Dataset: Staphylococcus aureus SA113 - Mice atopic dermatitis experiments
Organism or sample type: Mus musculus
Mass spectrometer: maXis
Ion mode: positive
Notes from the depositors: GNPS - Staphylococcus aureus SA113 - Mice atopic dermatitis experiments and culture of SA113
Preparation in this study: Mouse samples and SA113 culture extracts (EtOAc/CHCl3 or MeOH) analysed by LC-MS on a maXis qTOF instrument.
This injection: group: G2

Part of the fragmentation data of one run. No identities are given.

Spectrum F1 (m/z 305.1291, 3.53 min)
{"mz_array": [296.116,287.153,286.120,285.133,277.069,275.068,271.174,270.212,270.108,258.210,246.067,243.081,227.138,226.143,211.100,184.989,182.127,167.070,141.093,110.976,107.046], "intensity_array": [100,64,64,48,67,46,41,64,63,53,75,43,34,64,36,70,41,22,71,49,82]}

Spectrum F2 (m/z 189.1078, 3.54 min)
{"mz_array": [172.103,172.069,171.102,161.096,143.107,143.074,128.908,125.099,125.059,97.062], "intensity_array": [28,13,100,7,14,20,6,13,55,11]}

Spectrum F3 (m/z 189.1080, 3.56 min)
{"mz_array": [189.111,172.111,171.103,165.978,165.131,165.112,162.047,144.073,143.048,125.059], "intensity_array": [100,12,9,4,13,11,9,9,10,33]}

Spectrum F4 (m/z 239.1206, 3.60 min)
{"mz_array": [221.155,221.111,220.097,197.074,194.083,193.083,181.121,181.084,177.133], "intensity_array": [30,50,40,53,72,100,72,78,21]}

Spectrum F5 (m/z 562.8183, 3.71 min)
{"mz_array": [561.228,555.323,541.315,526.349,501.156,486.272,473.226,472.294,472.242,456.265,455.272,454.220,427.266,403.198,345.174,344.179,343.188,342.182,326.170,296.197,279.163,265.176,250.210,245.122,237.112,227.103,217.133,209.089,200.148,199.144,199.111,171.149,126.063,120.073,118.087,98.062], "intensity_array": [5,6,7,5,5,6,9,13,13,5,17,5,17,5,7,100,7,15,11,6,5,5,5,10,4,30,8,6,6,49,17,22,6,5,11,5]}

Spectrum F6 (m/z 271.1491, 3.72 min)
{"mz_array": [271.150,255.155,254.145,253.146,253.117,245.104,237.051,230.120,229.211,226.098,226.017,224.019,215.130,212.160,211.169,211.090,209.113,206.129,200.081,196.044,193.083,186.118,179.100,177.125,171.096,170.113,158.127,137.134,137.099,133.099,131.914,124.078,119.088,109.103], "intensity_array": [100,5,6,16,5,7,5,6,3,7,9,8,18,9,10,6,24,7,10,9,8,9,11,6,8,10,10,17,10,9,3,14,9,13]}

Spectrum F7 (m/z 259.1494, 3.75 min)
{"mz_array": [257.149,243.109,242.163,241.144,241.102,240.163,225.139,225.047,223.138,222.128,203.120,200.170,197.116,195.132,185.114,177.092,175.099,157.117,142.933,139.073,119.082,111.085,93.076], "intensity_array": [20,28,22,27,22,24,32,34,44,26,46,27,34,29,31,19,31,30,11,100,39,82,31]}

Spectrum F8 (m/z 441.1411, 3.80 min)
{"mz_array": [439.265,439.231,426.245,423.227,422.258,403.205,395.054,394.217,356.189,343.239,339.236,338.099,327.121,311.140,279.135,271.208,265.160,257.185,257.118,255.179,251.130,238.140,227.081,225.162,223.051,210.163,205.121,194.164,193.110,187.095,186.089,177.053,167.060,163.076,143.105,123.084], "intensity_array": [75,100,27,22,49,27,36,35,24,23,25,22,28,32,44,22,28,25,25,35,31,24,30,26,31,32,21,46,28,36,28,51,35,23,25,25]}

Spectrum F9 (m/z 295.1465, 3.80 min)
{"mz_array": [277.147,276.156,276.122,266.103,260.154,259.150,259.124,251.097,250.112,249.149,249.116,240.847,238.096,237.811,237.092,227.035,225.042,211.066,209.119,203.122,201.090,199.072,183.103,182.087,174.086,173.133,165.055,158.090,155.090,135.076,134.095,133.045,127.077,123.083,101.065,77.035], "intensity_array": [70,34,29,25,37,75,36,55,18,29,60,13,26,13,100,37,37,34,35,24,54,40,40,31,30,28,37,25,34,42,37,50,37,43,43,13]}

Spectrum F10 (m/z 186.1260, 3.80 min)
{"mz_array": [181.121,165.113,164.118,163.112,123.083,113.060], "intensity_array": [31,22,22,100,18,14]}

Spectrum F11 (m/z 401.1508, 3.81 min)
{"mz_array": [399.260,399.195,399.144,385.163,383.150,369.128,367.218,365.222,362.190,351.117,345.206,344.116,343.106,330.110,317.097,315.079,291.192,279.129,272.073,266.054,263.106,251.066,247.101,245.137,229.136,227.072,217.084,203.126,183.099,175.127,168.079,167.072,166.134,159.077,143.098,139.078], "intensity_array": [17,87,22,18,54,19,46,22,16,26,15,15,17,18,15,24,17,15,16,20,18,17,16,16,19,16,73,15,14,23,14,100,17,33,22,18]}

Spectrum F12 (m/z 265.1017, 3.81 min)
{"mz_array": [249.154,247.101,247.065,236.096,235.099,235.008,229.122,221.117,220.072,218.084,217.088,211.156,206.083,205.162,205.087,205.029,191.109,191.057,190.060,190.014,184.046,176.046,174.071,173.060,173.038,167.069,159.079,157.063,156.067,139.114,137.095,125.102,123.069,117.070,113.060,104.051], "intensity_array": [9,11,5,8,41,8,7,5,3,13,25,5,7,4,100,4,9,8,56,6,8,12,11,87,8,6,14,7,8,8,11,3,13,9,8,7]}

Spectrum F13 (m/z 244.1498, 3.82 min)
{"mz_array": [228.141,227.128,225.150,210.163,209.153,209.118,209.096,207.127,185.076,181.121,174.093,171.163,171.101,169.062,163.121,161.135,155.069,137.091,123.115,97.099,97.066], "intensity_array": [14,100,3,12,29,10,4,6,7,8,5,7,4,9,9,7,6,5,9,3,9]}

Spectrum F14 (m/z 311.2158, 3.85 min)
{"mz_array": [309.221,309.168,309.138,295.173,295.152,294.226,293.206,291.044,289.078,275.184,267.169,233.191,223.167,215.183,211.166,199.114,193.157,183.093,179.052,177.127,175.146,165.125,163.074,162.133,159.115,151.116,151.037,147.114,143.106,127.111,127.078,125.060,107.045,99.079,99.041,97.066], "intensity_array": [41,50,41,31,22,17,100,15,17,22,26,15,16,13,38,13,40,16,14,14,30,31,13,15,13,18,16,30,21,40,20,16,19,14,15,23]}

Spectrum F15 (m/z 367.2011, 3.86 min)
{"mz_array": [367.205,365.194,351.260,351.217,349.198,349.161,347.195,337.096,324.957,312.249,281.142,269.154,267.156,261.073,255.136,239.193,238.140,237.151,227.128,223.134,220.183,217.122,213.085,205.126,197.119,195.097,193.111,192.114,185.119,175.128,166.095,147.124,123.045,119.084,117.093,99.042], "intensity_array": [100,96,8,9,10,8,11,9,8,9,11,10,13,9,9,8,8,8,10,8,13,10,8,11,14,64,8,8,14,8,10,9,13,12,10,13]}

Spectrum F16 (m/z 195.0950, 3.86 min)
{"mz_array": [192.939,189.043,161.815,135.113,135.035], "intensity_array": [28,100,86,81,69]}

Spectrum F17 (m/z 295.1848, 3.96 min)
{"mz_array": [293.137,291.115,279.191,279.156,278.175,277.141,259.220,259.169,255.228,247.175,240.100,239.214,239.183,239.045,225.157,223.096,209.113,208.143,207.127,197.116,195.129,194.162,193.154,192.179,191.108,186.957,183.098,183.075,177.098,168.113,155.109,153.089,151.056,140.051,127.111,99.042], "intensity_array": [31,21,18,27,21,18,18,59,32,35,26,44,29,32,26,15,100,21,20,18,35,27,29,29,39,21,18,34,18,26,23,18,39,45,34,29]}

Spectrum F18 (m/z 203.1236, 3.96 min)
{"mz_array": [203.127,185.117,184.960,184.143,175.104,175.073,173.119,169.086,161.797,157.122,157.091,157.056,149.041,143.098,141.091,139.076,139.051,127.095,114.955,111.080,105.066,100.030,97.069,83.084], "intensity_array": [100,17,1,1,1,2,1,1,2,3,6,1,1,2,2,10,3,2,1,3,1,2,2,2]}

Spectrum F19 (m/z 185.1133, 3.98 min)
{"mz_array": [181.125,167.112,167.065,163.117,159.125,158.127,157.122,157.088,141.091,140.078,139.109,139.075,139.039,129.076,127.094,125.054,121.073,112.088,111.080,96.091,93.070,91.050,86.057,83.085], "intensity_array": [20,14,11,55,3,16,30,71,3,18,8,100,13,12,17,5,12,12,92,9,7,17,12,34]}

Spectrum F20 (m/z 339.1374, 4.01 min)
{"mz_array": [339.136,337.201,337.135,336.064,335.208,322.208,319.181,308.181,307.112,302.145,293.169,291.118,281.172,277.112,261.181,251.133,244.108,243.169,225.106,224.136,223.134,220.079,219.137,214.105,209.114,203.071,193.077,181.082,180.115,169.077,168.075,167.070,153.096,148.084,137.056,107.088], "intensity_array": [31,47,4,4,4,5,4,5,4,6,4,6,7,6,4,4,4,4,6,13,21,5,4,4,5,4,5,6,7,7,9,100,5,8,5,4]}

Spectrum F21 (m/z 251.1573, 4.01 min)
{"mz_array": [249.074,235.163,235.103,233.117,233.085,222.161,215.158,207.137,207.091,205.002,187.107,169.122,167.031,151.175,139.018,137.053,122.992,107.089,99.082,95.082,93.069], "intensity_array": [100,50,65,43,54,50,34,50,59,57,80,61,84,47,54,69,70,62,92,59,65]}

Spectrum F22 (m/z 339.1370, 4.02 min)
{"mz_array": [337.197,337.104,321.196,321.160,307.192,305.160,303.165,295.119,293.140,277.188,267.112,265.131,253.179,250.063,249.180,247.104,245.161,237.158,229.125,224.142,223.131,221.105,219.103,209.125,197.127,196.067,187.077,170.045,168.069,167.069,157.012,139.107,139.082,135.083,121.109,96.087], "intensity_array": [93,8,9,11,7,7,7,6,7,8,5,5,9,7,9,6,6,7,10,6,60,8,7,7,8,10,9,6,7,100,7,7,14,9,6,7]}

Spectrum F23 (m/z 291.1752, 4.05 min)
{"mz_array": [289.145,275.200,275.159,274.171,273.280,273.170,262.144,258.278,254.146,247.168,245.144,228.133,227.129,224.117,218.157,217.147,217.104,207.120,200.133,199.127,193.121,189.127,189.109,187.071,171.138,171.125,171.100,170.094,161.092,153.090,126.098,125.093,118.074,97.101], "intensity_array": [6,4,2,23,2,100,5,5,2,4,18,7,7,3,6,37,4,4,7,7,6,7,6,7,11,6,3,5,4,5,4,7,6,11]}

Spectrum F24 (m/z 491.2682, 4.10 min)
{"mz_array": [489.252,489.167,488.247,475.243,473.240,429.254,410.440,393.230,381.882,369.209,360.181,309.155,308.070,289.138,287.126,274.194,245.099,233.102,231.122,227.126,225.110,223.133,213.121,195.098,193.082,181.087,179.147,179.102,179.080,178.130,177.121,145.062,143.051,137.105,125.088,101.087], "intensity_array": [53,23,19,37,60,21,21,23,20,23,20,25,23,24,19,20,24,23,22,100,23,23,23,41,27,20,26,29,20,22,24,28,21,27,23,22]}

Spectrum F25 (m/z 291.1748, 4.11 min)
{"mz_array": [275.178,274.172,273.168,246.139,245.138,243.158,228.130,227.127,219.148,218.146,217.143,215.126,199.132,189.111,171.135,171.102,154.095,153.092,143.105,135.082,125.097,107.085,97.100,93.068,83.087], "intensity_array": [2,17,100,3,16,1,2,19,1,4,45,1,5,8,4,6,2,6,1,4,10,5,3,2,1]}

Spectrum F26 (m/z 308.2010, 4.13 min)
{"mz_array": [306.169,292.174,291.187,289.127,279.165,275.180,274.171,273.171,273.101,263.078,255.083,245.141,245.104,234.117,227.126,219.145,218.147,217.143,209.154,199.133,191.151,187.151,171.136,171.100,165.091,153.091,145.106,136.081,135.081,126.103,125.095,125.062,108.086,107.082,107.061,97.099], "intensity_array": [4,4,11,4,2,2,15,100,2,2,6,20,3,4,10,3,4,18,4,5,4,2,7,5,6,5,3,3,2,3,4,3,2,3,3,4]}

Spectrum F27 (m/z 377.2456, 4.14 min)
{"mz_array": [377.241,375.184,360.246,359.242,359.178,355.185,343.229,342.206,329.129,313.202,303.120,291.112,285.207,262.126,237.108,219.143,218.145,217.141,217.070,213.119,209.108,207.139,199.140,193.093,185.130,181.127,175.148,172.128,169.118,169.097,161.133,151.076,143.109,125.095,111.042,107.086], "intensity_array": [8,7,14,100,3,3,4,4,5,11,3,3,7,3,4,4,5,31,4,4,5,3,3,3,3,3,3,4,6,3,3,3,5,10,5,3]}

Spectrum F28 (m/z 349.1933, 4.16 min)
{"mz_array": [349.196,347.195,333.211,331.192,330.203,329.182,311.182,301.163,301.109,291.193,290.197,289.165,273.155,270.150,255.119,251.117,248.168,245.131,243.125,235.133,231.135,225.118,221.111,217.121,211.105,199.125,185.104,183.098,179.102,171.106,125.094,111.042,109.067,99.042,95.078,93.069], "intensity_array": [100,5,4,6,4,4,8,3,4,5,3,7,4,4,4,5,3,3,6,4,3,3,4,4,4,5,5,5,5,4,4,4,4,5,3,5]}

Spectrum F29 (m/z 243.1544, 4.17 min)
{"mz_array": [227.125,226.171,226.079,225.152,209.143,199.903,197.114,189.165,189.116,187.098,183.102,151.076,123.107,123.083,105.064], "intensity_array": [10,5,4,13,10,3,44,9,10,7,12,100,17,37,13]}

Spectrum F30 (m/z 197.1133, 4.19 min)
{"mz_array": [197.111,187.156,179.102,160.129,156.160,151.075,151.052,151.039,139.078,126.056], "intensity_array": [24,5,15,10,5,100,14,12,24,9]}
